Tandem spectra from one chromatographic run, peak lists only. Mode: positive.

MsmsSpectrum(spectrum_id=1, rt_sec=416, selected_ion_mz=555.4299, peakList=[(89.059,2),(133.086,3),(177.110,1),(255.232,100),(256.236,17),(257.237,2),(331.176,1),(537.401,24),(538.403,7),(539.409,2),(553.335,1),(555.430,12)])

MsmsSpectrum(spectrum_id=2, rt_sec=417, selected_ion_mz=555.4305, peakList=[(89.059,3),(133.087,5),(255.232,100),(256.235,16),(257.235,2),(331.171,1),(537.402,16),(538.402,3),(539.406,2),(553.344,1),(555.428,7)])

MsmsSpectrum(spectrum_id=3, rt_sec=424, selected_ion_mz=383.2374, peakList=[(85.010,45),(109.099,36),(121.100,48),(141.128,68),(165.087,37),(173.071,45),(183.954,48),(207.101,34),(233.999,46),(255.208,39),(303.260,36),(317.668,57),(338.339,41),(340.045,43),(341.181,50),(346.050,41),(360.335,61),(366.293,43),(367.280,46),(381.229,52),(381.266,100),(381.329,98)])

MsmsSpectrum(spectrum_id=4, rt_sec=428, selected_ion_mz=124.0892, peakList=[(99.947,100),(115.941,92),(116.970,79)])

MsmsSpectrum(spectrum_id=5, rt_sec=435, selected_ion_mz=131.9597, peakList=[(86.096,15),(90.889,5),(113.964,5),(121.965,100),(131.961,15)])

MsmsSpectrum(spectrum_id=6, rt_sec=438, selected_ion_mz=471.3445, peakList=[(95.088,60),(160.952,47),(212.956,44),(227.172,53),(228.208,49),(271.152,47),(282.134,55),(307.271,31),(408.422,31),(428.275,38),(435.275,58),(453.309,58),(468.361,100),(469.230,47)])

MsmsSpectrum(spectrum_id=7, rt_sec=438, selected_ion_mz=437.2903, peakList=[(87.039,8),(87.953,13),(99.112,7),(149.114,9),(163.077,8),(195.101,6),(228.192,7),(235.242,5),(239.138,6),(259.209,9),(283.025,6),(375.246,6),(375.271,7),(377.272,25),(386.916,6),(418.992,5),(420.146,6),(427.082,5),(435.240,9),(435.312,28),(435.366,23),(437.290,100)])

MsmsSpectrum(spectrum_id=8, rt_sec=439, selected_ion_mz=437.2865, peakList=[(89.060,14),(95.089,8),(99.046,8),(133.084,12),(167.058,7),(191.185,7),(204.970,7),(235.071,5),(245.030,7),(265.082,4),(285.265,6),(301.130,5),(358.061,4),(375.296,5),(377.270,18),(379.181,4),(391.333,5),(435.309,68),(435.376,10),(437.290,100)])

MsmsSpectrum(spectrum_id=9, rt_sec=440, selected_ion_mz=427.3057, peakList=[(87.047,6),(144.074,10),(193.198,6),(249.175,5),(255.031,5),(256.952,7),(262.152,5),(275.265,6),(314.271,6),(321.903,7),(389.336,5),(425.229,6),(425.295,12),(427.307,100)])

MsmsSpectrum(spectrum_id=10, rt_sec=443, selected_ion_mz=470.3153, peakList=[(96.049,7),(124.851,7),(133.083,7),(155.089,7),(165.164,15),(166.084,7),(177.112,11),(239.238,21),(266.055,7),(282.157,8),(283.264,100),(284.261,12),(322.314,11),(331.070,11),(332.172,11),(393.201,6),(397.248,14),(409.275,7),(437.245,8),(467.292,13),(467.816,10),(470.308,24)])

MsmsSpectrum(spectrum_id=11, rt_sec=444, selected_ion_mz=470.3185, peakList=[(85.101,35),(99.082,22),(123.114,19),(140.069,24),(185.117,19),(193.067,24),(199.176,24),(210.117,26),(221.145,34),(235.965,28),(250.833,19),(259.056,28),(283.258,100),(284.204,27),(284.270,45),(351.250,24),(352.217,21),(368.846,25),(454.307,19),(464.013,23),(467.795,20),(468.297,18)])

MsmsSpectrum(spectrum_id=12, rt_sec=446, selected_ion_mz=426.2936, peakList=[(85.100,52),(95.016,68),(228.019,46),(239.238,72),(240.155,46),(242.029,38),(266.183,68),(283.270,100),(284.263,58),(294.317,46),(322.297,60),(367.285,46),(378.359,38),(383.239,50)])

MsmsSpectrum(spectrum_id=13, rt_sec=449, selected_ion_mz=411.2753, peakList=[(171.013,7),(173.001,8),(175.149,8),(191.022,8),(201.927,5),(266.250,6),(269.066,5),(276.181,5),(327.203,7),(364.797,5),(385.946,7),(409.201,5),(411.272,100)])

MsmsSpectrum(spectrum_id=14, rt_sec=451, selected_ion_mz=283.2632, peakList=[(81.068,6),(85.103,6),(86.031,6),(97.103,13),(110.944,4),(116.103,4),(127.144,5),(145.985,3),(164.975,5),(169.169,4),(177.110,6),(208.885,11),(229.202,6),(240.271,3),(242.227,4),(242.254,5),(264.990,6),(276.014,5),(283.267,100)])

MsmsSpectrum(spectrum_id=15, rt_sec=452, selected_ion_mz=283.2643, peakList=[(83.083,4),(85.026,5),(85.099,4),(89.060,6),(93.069,4),(109.098,4),(121.065,3),(123.119,4),(139.117,5),(178.912,4),(179.878,4),(213.887,4),(214.098,4),(223.107,5),(241.861,5),(259.902,6),(265.250,9),(283.265,100)])

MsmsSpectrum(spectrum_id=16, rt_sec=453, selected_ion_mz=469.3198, peakList=[(77.007,6),(89.057,3),(100.023,7),(133.088,4),(147.081,3),(159.121,3),(177.161,3),(180.187,7),(190.112,4),(204.971,4),(223.207,4),(267.146,4),(393.382,4),(399.219,3),(401.247,4),(409.396,3),(412.303,3),(447.182,3),(448.234,4),(466.382,3),(467.550,4),(469.318,100)])

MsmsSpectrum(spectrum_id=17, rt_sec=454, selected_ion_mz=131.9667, peakList=[(86.097,12),(103.050,4),(121.966,100),(131.964,26)])

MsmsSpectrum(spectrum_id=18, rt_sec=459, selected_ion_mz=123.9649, peakList=[(105.953,9),(123.966,100)])

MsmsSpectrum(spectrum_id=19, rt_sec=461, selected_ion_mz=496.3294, peakList=[(89.056,9),(102.070,6),(119.084,5),(133.088,10),(168.105,9),(175.132,5),(178.121,7),(203.179,5),(251.826,7),(265.194,6),(270.298,7),(283.261,6),(335.072,5),(373.214,8),(376.301,5),(481.258,6),(485.354,6),(485.850,6),(493.216,5),(494.328,5),(494.810,5),(496.329,100)])

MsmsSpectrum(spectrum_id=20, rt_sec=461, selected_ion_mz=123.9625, peakList=[(82.934,5),(95.070,6),(123.965,100)])

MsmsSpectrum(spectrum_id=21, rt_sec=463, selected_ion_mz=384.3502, peakList=[(95.077,5),(97.101,4),(109.098,5),(128.109,10),(130.077,6),(132.101,5),(142.129,6),(197.194,4),(218.113,6),(223.933,5),(270.222,4),(303.301,6),(321.305,8),(322.320,7),(323.072,4),(338.304,9),(338.341,100),(339.345,29),(348.203,4),(353.337,6),(365.330,5),(382.327,5)])

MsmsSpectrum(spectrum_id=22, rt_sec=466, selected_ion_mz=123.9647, peakList=[(102.945,2),(116.971,2),(121.967,3),(123.964,100)])

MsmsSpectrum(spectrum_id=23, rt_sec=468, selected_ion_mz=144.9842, peakList=[(121.966,100),(122.968,2),(123.964,1),(131.961,32),(144.982,37)])

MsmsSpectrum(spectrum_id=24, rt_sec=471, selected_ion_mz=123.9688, peakList=[(121.961,100)])

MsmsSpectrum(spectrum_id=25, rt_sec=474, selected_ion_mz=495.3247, peakList=[(83.085,3),(87.025,3),(89.059,17),(102.066,4),(124.083,3),(125.043,3),(133.086,18),(155.102,4),(166.096,3),(175.093,3),(177.113,6),(199.130,3),(203.128,3),(283.269,6),(311.296,97),(312.299,27),(313.290,3),(351.716,3),(362.719,4),(425.283,5),(493.225,5),(495.323,100)])

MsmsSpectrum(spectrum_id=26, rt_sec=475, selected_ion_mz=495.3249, peakList=[(89.061,7),(131.074,2),(133.084,9),(134.092,2),(155.097,3),(162.909,2),(166.093,2),(177.115,5),(178.123,2),(210.121,2),(221.140,4),(243.175,2),(267.273,2),(309.186,2),(311.294,51),(312.301,9),(313.298,2),(317.306,2),(397.260,2),(407.909,1),(482.277,2),(495.323,100)])

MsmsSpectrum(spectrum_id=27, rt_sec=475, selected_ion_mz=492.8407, peakList=[(89.058,17),(95.087,3),(135.109,4),(143.105,3),(155.098,4),(162.143,4),(164.109,5),(175.156,4),(177.112,16),(177.162,3),(210.118,5),(221.141,5),(233.230,3),(239.142,4),(297.266,3),(311.294,100),(312.300,7),(329.026,4),(345.154,5),(362.222,3),(445.767,6),(490.456,4)])

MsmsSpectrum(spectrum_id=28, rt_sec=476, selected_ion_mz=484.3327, peakList=[(81.032,18),(89.059,19),(115.111,44),(133.085,18),(196.009,18),(205.118,18),(210.120,20),(230.110,16),(267.296,21),(308.825,22),(309.265,17),(311.298,100),(312.296,35),(360.887,19),(377.203,18),(388.196,18),(415.820,21),(421.240,21),(422.777,19),(468.418,19),(481.341,22),(482.429,19)])

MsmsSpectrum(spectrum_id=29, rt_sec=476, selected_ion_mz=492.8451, peakList=[(80.053,8),(85.091,9),(89.059,28),(95.083,8),(111.113,7),(133.082,21),(185.131,7),(186.116,9),(188.103,8),(201.038,8),(209.019,6),(210.114,15),(217.032,8),(272.053,6),(282.868,10),(311.295,100),(312.248,7),(312.299,18),(370.233,8),(370.729,11),(468.293,8),(490.275,10)])

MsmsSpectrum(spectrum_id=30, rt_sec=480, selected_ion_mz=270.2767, peakList=[(83.088,7),(95.083,5),(117.063,5),(125.067,4),(137.057,6),(187.164,4),(228.216,7),(270.279,100)])

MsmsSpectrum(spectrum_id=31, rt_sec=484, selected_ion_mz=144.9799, peakList=[(121.966,100),(122.969,2),(123.965,3),(131.961,33),(132.964,2),(144.982,44)])

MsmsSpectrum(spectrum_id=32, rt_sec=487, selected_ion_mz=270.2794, peakList=[(81.068,1),(145.100,2),(193.200,2),(211.134,2),(254.281,2),(268.192,2),(270.281,100)])

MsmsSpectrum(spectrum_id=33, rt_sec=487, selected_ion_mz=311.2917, peakList=[(97.101,5),(184.169,3),(218.026,4),(258.868,5),(268.292,5),(270.265,7),(270.891,4),(271.290,3),(273.865,3),(296.141,5),(309.313,9),(311.294,100)])

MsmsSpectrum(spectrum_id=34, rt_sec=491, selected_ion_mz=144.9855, peakList=[(103.956,1),(121.966,100),(122.969,2),(123.966,1),(131.962,38),(132.962,2),(144.982,36)])

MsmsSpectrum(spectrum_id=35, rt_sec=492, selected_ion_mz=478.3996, peakList=[(95.084,7),(179.104,7),(195.125,11),(202.164,8),(202.975,9),(204.090,7),(219.062,6),(249.759,6),(257.711,10),(267.167,6),(267.265,7),(309.980,7),(311.294,100),(312.209,6),(312.302,15),(381.323,9),(395.196,7),(400.750,11),(417.368,9),(462.418,6),(476.425,7),(476.461,7)])

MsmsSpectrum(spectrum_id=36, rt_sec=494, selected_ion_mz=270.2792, peakList=[(88.078,5),(88.118,3),(121.968,5),(123.104,6),(151.157,6),(155.180,4),(193.161,3),(252.281,7),(270.282,100)])

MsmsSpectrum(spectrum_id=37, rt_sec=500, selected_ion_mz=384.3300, peakList=[(82.941,4),(96.090,3),(97.062,5),(98.066,3),(135.117,3),(163.143,3),(184.892,3),(210.143,4),(226.868,4),(281.163,3),(294.146,3),(326.286,4),(338.343,10),(339.342,3),(344.074,4),(344.330,3),(345.334,4),(355.167,4),(368.302,3),(384.329,100)])

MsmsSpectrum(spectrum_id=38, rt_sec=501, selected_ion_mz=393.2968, peakList=[(80.950,3),(81.072,2),(109.108,2),(113.133,6),(148.987,2),(149.023,35),(150.024,6),(167.031,5),(168.030,1),(195.127,1),(205.202,2),(233.221,2),(279.162,3),(281.170,1),(334.391,1),(335.180,2),(369.825,2),(376.324,1),(391.117,2),(391.292,2),(391.325,2),(393.300,100)])

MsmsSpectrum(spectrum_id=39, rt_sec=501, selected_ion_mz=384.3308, peakList=[(83.087,10),(86.066,4),(92.054,4),(167.144,3),(200.067,3),(265.148,4),(265.255,3),(303.309,3),(338.341,13),(339.341,4),(382.291,5),(382.343,4),(382.403,4),(384.330,100)])

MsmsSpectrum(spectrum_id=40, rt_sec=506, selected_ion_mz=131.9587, peakList=[(80.940,7),(86.096,15),(105.072,5),(120.963,7),(121.966,100),(122.064,8),(122.967,7),(123.956,7),(131.961,69)])

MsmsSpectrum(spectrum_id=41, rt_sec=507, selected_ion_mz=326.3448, peakList=[(125.133,3),(161.131,3),(191.182,3),(207.102,4),(235.898,3),(246.161,6),(250.280,3),(266.253,3),(283.157,3),(284.296,10),(284.918,3),(285.252,2),(285.304,6),(286.152,3),(286.233,3),(310.307,3),(323.337,2),(324.330,3),(326.342,100)])

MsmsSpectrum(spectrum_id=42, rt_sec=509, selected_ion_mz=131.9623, peakList=[(89.003,3),(103.953,3),(121.966,100),(122.969,3),(123.960,2),(131.962,19)])

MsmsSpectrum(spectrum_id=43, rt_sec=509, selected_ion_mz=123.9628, peakList=[(84.061,3),(100.933,1),(105.949,2),(108.082,1),(121.969,2),(123.964,100)])

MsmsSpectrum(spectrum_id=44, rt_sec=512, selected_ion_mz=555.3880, peakList=[(87.043,7),(99.080,7),(173.155,7),(187.144,9),(192.901,7),(202.145,7),(227.198,17),(261.174,8),(281.269,10),(282.276,12),(298.274,9),(307.244,9),(327.194,10),(371.091,8),(531.175,8),(535.523,9),(536.519,11),(552.518,14),(553.287,15),(553.344,15),(553.397,11),(555.387,100)])

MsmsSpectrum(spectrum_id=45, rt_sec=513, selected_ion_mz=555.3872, peakList=[(89.060,9),(114.090,9),(115.075,8),(117.090,14),(135.115,7),(144.101,17),(159.108,9),(173.149,8),(190.908,8),(190.999,7),(283.273,7),(297.295,8),(319.956,7),(336.242,8),(385.366,8),(426.332,12),(466.368,7),(469.287,9),(521.145,10),(552.535,12),(553.355,7),(555.383,100)])

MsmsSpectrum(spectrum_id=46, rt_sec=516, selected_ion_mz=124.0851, peakList=[(82.935,1),(100.949,3),(124.087,100)])

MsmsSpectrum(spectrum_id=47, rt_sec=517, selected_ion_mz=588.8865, peakList=[(81.031,26),(81.061,23),(115.113,58),(117.089,77),(133.083,32),(159.140,30),(175.133,100),(194.976,20),(204.977,22),(227.198,92),(231.195,34),(233.178,40),(248.135,22),(288.984,27),(310.306,22),(315.712,21),(322.188,26),(407.316,25),(558.005,21),(586.049,41),(586.403,21),(586.428,25)])

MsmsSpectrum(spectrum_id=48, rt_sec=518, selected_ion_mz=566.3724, peakList=[(89.063,4),(136.963,4),(162.898,3),(180.102,3),(200.253,3),(203.124,3),(227.202,15),(272.197,4),(281.820,4),(282.279,24),(305.806,5),(309.281,5),(310.312,18),(311.298,3),(323.217,4),(347.181,4),(372.292,4),(519.855,4),(550.473,4),(563.363,8),(564.378,9),(566.372,100)])

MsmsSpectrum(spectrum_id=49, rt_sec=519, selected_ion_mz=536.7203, peakList=[(81.032,9),(87.043,23),(117.089,27),(175.136,15),(186.124,18),(212.969,8),(215.147,10),(223.061,10),(233.177,12),(260.997,8),(268.046,9),(281.292,14),(282.277,100),(283.267,9),(299.305,14),(309.314,9),(319.283,12),(355.074,16),(363.174,11),(378.295,11),(458.372,8),(527.960,11)])

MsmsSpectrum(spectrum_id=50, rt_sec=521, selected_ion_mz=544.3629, peakList=[(117.090,15),(186.124,12),(206.875,10),(227.199,22),(233.181,10),(234.180,9),(240.887,9),(249.129,9),(289.203,9),(302.208,11),(308.195,17),(333.016,10),(337.226,12),(342.718,10),(375.171,9),(389.250,16),(411.988,18),(429.288,10),(455.720,10),(541.364,14),(541.413,11),(544.361,100)])

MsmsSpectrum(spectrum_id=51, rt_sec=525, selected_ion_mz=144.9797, peakList=[(121.966,100),(122.969,3),(123.964,3),(131.961,32),(132.962,1),(144.982,40)])

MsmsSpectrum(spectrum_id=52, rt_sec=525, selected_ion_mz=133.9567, peakList=[(79.055,7),(82.938,4),(86.095,5),(123.964,100),(133.960,44)])

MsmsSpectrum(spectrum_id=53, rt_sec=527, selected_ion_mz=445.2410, peakList=[(88.075,7),(119.084,8),(137.094,8),(139.074,5),(222.995,5),(285.813,5),(313.040,7),(341.200,8),(357.187,6),(376.765,5),(376.856,6),(392.200,7),(399.251,8),(400.240,6),(425.296,7),(443.227,7),(443.298,17),(443.339,34),(445.242,100)])

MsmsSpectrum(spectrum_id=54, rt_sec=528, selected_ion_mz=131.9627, peakList=[(86.096,9),(88.116,4),(90.930,2),(103.956,2),(109.945,2),(121.966,100),(122.968,10),(123.967,4),(131.963,33)])

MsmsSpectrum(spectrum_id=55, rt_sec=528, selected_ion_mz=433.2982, peakList=[(85.097,8),(98.986,33),(164.988,9),(177.962,8),(179.002,26),(179.026,10),(180.000,17),(180.980,25),(194.998,53),(195.996,8),(196.969,10),(197.013,21),(198.988,17),(213.006,27),(214.993,11),(215.996,10),(228.999,21),(229.998,8),(267.085,12),(281.107,15),(430.386,7),(433.300,100)])

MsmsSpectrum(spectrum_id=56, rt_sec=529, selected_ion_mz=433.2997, peakList=[(81.070,4),(98.987,4),(164.984,31),(179.003,44),(180.987,7),(183.982,5),(189.056,4),(194.995,30),(197.012,33),(198.991,10),(210.992,11),(212.969,8),(213.011,18),(214.986,18),(229.006,21),(267.084,7),(281.114,7),(283.084,6),(297.097,7),(298.106,5),(431.271,5),(433.299,100)])

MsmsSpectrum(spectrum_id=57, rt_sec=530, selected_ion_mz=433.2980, peakList=[(98.986,4),(164.988,8),(165.984,4),(176.987,4),(179.001,21),(180.980,7),(194.997,24),(195.995,5),(196.975,7),(197.012,9),(198.994,5),(210.994,8),(213.006,15),(214.986,11),(215.972,5),(229.003,14),(267.092,10),(268.091,5),(281.091,4),(283.083,4),(431.294,5),(433.297,100)])

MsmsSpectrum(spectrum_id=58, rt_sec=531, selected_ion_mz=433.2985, peakList=[(164.988,7),(179.001,11),(180.986,7),(181.979,4),(182.994,6),(194.996,10),(195.997,10),(196.976,8),(197.012,16),(198.017,6),(198.986,7),(210.993,5),(213.005,9),(229.002,9),(230.002,4),(247.013,4),(249.081,5),(267.089,6),(281.106,12),(351.195,4),(352.185,8),(433.298,100)])

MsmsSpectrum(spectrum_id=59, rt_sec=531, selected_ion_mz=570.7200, peakList=[(101.096,9),(117.091,11),(133.084,10),(135.063,11),(135.091,8),(171.108,10),(175.130,10),(176.041,9),(181.928,11),(213.160,9),(215.158,10),(281.114,9),(300.311,8),(331.209,8),(371.257,11),(407.188,8),(421.154,9),(428.807,8),(516.849,8),(567.346,9),(568.561,14),(570.717,100)])

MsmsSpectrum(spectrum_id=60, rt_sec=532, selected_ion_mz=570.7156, peakList=[(80.947,9),(81.033,9),(101.065,7),(117.089,21),(131.005,6),(167.009,7),(172.140,8),(173.116,7),(186.123,11),(190.913,7),(203.124,10),(233.177,10),(255.160,6),(273.193,9),(299.102,7),(339.224,6),(351.434,6),(448.272,7),(543.342,6),(567.463,11),(568.761,7),(570.719,100)])

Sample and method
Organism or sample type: Homo sapiens
Mass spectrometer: maXis impact HD
Sample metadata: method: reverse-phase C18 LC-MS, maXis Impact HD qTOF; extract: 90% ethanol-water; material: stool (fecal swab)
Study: American Gut Phase 1 - Metabolomics
MassIVE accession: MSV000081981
